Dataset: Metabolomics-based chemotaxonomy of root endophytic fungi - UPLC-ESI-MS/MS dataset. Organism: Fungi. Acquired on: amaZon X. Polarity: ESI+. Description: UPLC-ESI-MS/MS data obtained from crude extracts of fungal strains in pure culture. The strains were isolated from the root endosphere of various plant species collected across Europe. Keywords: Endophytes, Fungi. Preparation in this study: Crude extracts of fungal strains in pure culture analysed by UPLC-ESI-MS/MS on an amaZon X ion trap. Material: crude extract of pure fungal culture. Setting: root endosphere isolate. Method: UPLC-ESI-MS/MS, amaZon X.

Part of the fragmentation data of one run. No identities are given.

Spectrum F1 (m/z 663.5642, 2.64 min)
[
551.2847=100,
607.2996=87,
552.2887=41,
496.2850=33,
608.2476=25,
495.1991=18,
608.6688=12,
609.6473=10,
617.6567=9,
645.0417=8,
618.9597=8,
616.8644=8,
617.0384=7,
304.0844=7,
247.9592=7,
659.1176=7,
626.1785=6,
450.3359=6,
313.1782=6,
647.0525=6,
460.1470=6,
645.3408=6,
584.1783=6,
336.2724=5,
599.0715=5,
194.0844=5,
439.2414=5,
601.0132=5
]

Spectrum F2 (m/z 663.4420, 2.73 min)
[
607.2897=100,
551.2787=44,
552.2935=33,
608.2506=28,
495.2820=26,
336.2095=14,
496.2461=14,
599.9446=11,
412.2720=9,
644.9342=8,
450.0218=7,
252.9279=7,
549.3098=7,
497.3031=7,
643.4915=6,
420.9282=6,
553.6332=6,
401.9592=6,
590.3533=5,
606.7818=5,
551.4487=5,
224.0531=5,
553.2942=5,
627.1468=5,
384.1783=5,
618.8256=4,
608.4420=4,
523.1782=4
]

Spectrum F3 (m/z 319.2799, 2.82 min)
[
301.1202=100,
283.0554=77,
249.0005=26,
231.0216=25,
284.0573=25,
265.1420=13,
231.9302=10,
257.0977=10,
290.9709=9,
165.0646=9,
245.9594=8,
204.9632=6,
299.9288=6,
267.0677=6,
203.1470=6,
189.0349=5,
177.0217=5,
161.9594=5,
301.9625=4,
282.2406=4,
276.1158=4,
217.2139=4,
186.8971=4,
163.0533=4,
229.1157=4,
189.9907=4,
137.0806=3,
232.9904=3
]

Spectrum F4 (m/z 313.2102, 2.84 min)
[
137.1695=100,
133.0841=73,
307.7722=61,
253.1157=57,
184.0842=57,
296.0223=52,
280.7401=50,
294.9679=49,
171.0213=41,
149.1150=38,
267.1468=37,
151.9902=34,
198.9902=33,
256.0218=32,
110.1184=29,
121.0835=29,
183.0843=24,
275.0214=22,
247.0514=19,
293.8950=19,
109.0830=16,
165.0190=15,
166.9061=12,
151.0020=11,
177.1456=10,
271.1420=7,
295.1981=5,
253.8535=3
]

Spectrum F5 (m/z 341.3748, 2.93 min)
[
322.0706=100,
285.1792=99,
262.2094=87,
323.1019=85,
313.9922=80,
295.9906=78,
312.1203=76,
267.0751=42,
172.0216=40,
324.1773=35,
161.9945=35,
168.0220=33,
300.1154=32,
315.7097=30,
280.0222=26,
296.9904=26,
214.9915=25,
229.0216=25,
293.2091=22,
253.9906=22,
170.0844=21,
236.0532=19,
324.9280=19,
297.3674=18,
321.2659=17,
325.1678=16,
313.7714=16,
191.1154=16
]

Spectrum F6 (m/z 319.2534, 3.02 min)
[
301.0585=100,
283.0410=94,
231.0246=45,
284.1411=22,
291.9906=20,
300.1181=16,
266.9186=15,
301.1861=14,
266.1068=14,
187.0799=13,
165.0099=13,
256.1469=13,
258.9877=13,
301.9968=12,
254.9407=12,
216.9298=11,
204.9281=10,
264.9357=9,
257.0902=8,
249.0958=8,
169.9907=7,
227.0845=7,
300.3007=7,
220.9657=6,
302.1815=6,
241.0842=6,
181.0530=5,
219.9297=5
]

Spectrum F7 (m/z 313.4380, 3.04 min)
[
286.2405=100,
295.1617=73,
269.8654=36,
296.3491=35,
293.9283=35,
200.0222=34,
297.2099=33,
228.1472=32,
110.0533=29,
236.9000=29,
107.0843=28,
257.1834=27,
162.9594=25,
182.0432=23,
123.0422=22,
267.0211=21,
109.1087=19,
103.0844=18,
272.8351=18,
293.0535=18,
218.2405=15,
132.9590=15,
168.9587=14,
187.0215=12,
144.9904=12,
197.2085=12,
225.0518=12,
238.1156=10
]

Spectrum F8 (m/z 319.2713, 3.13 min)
[
283.0927=100,
301.0732=96,
231.0197=65,
302.0610=19,
249.1191=13,
256.9771=12,
268.0126=12,
187.8657=11,
302.9413=11,
299.9998=11,
284.1285=10,
205.0205=10,
215.0732=8,
175.0532=8,
231.9667=7,
203.0505=6,
273.9904=5,
283.7095=5,
186.9936=5,
186.0532=5,
265.0874=5,
287.0530=5,
157.1158=4,
219.0531=4,
190.0844=4,
257.1494=4,
266.9876=4,
225.0843=3
]

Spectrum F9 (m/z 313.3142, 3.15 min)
[
282.0219=100,
123.0532=69,
137.0745=66,
107.0219=59,
294.1866=56,
295.0308=55,
151.1147=51,
225.0844=46,
213.0837=44,
179.1701=40,
243.0558=40,
201.0844=39,
109.0800=39,
280.0532=39,
134.0842=33,
175.2116=32,
288.8346=25,
269.1830=24,
268.0533=24,
174.1783=22,
237.1779=22,
184.9592=19,
242.8656=16,
164.9596=15,
278.0225=13,
211.0536=12,
266.0517=12,
219.1778=12
]

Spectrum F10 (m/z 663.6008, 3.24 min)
[
551.2415=100,
607.3828=59,
495.2687=32,
552.2067=24,
608.2771=19,
631.9536=12,
616.0776=11,
336.1547=10,
625.9731=10,
496.2820=9,
332.0250=9,
542.9910=9,
627.0501=9,
580.9594=9,
549.3694=9,
552.4520=8,
584.4906=8,
553.3237=8,
361.8970=8,
565.1823=7,
600.2410=7,
601.8862=7,
343.1907=7,
564.7898=6,
607.8955=6,
551.8252=6,
508.3345=5,
609.1979=5
]

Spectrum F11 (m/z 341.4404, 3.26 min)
[
322.1588=100,
228.0364=51,
295.3655=45,
329.2094=36,
285.0551=36,
312.1812=32,
212.1468=25,
305.1469=24,
305.9909=24,
112.9930=23,
323.2373=23,
282.1806=22,
275.0846=21,
135.0218=20,
265.0220=18,
169.1154=16,
311.9907=16,
240.1464=15,
310.0230=15,
209.0216=14,
213.1156=14,
314.0840=14,
227.0808=13,
230.0845=11,
321.8698=11,
214.0212=10,
324.2761=10,
323.9908=9
]

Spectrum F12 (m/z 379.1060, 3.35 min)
[
251.0781=100,
171.2229=72,
254.2430=71,
171.0202=70,
334.1718=64,
253.0568=55,
318.9613=53,
293.0693=51,
349.8655=41,
158.8666=41,
187.1103=36,
357.1484=36,
173.0902=35,
251.2237=34,
197.0819=32,
341.0527=32,
160.0687=31,
274.3344=30,
199.0366=29,
189.1457=29,
333.2088=29,
288.9285=28,
142.1235=28,
295.2646=28,
128.0806=28,
107.0843=28,
364.0529=26,
359.4023=26
]
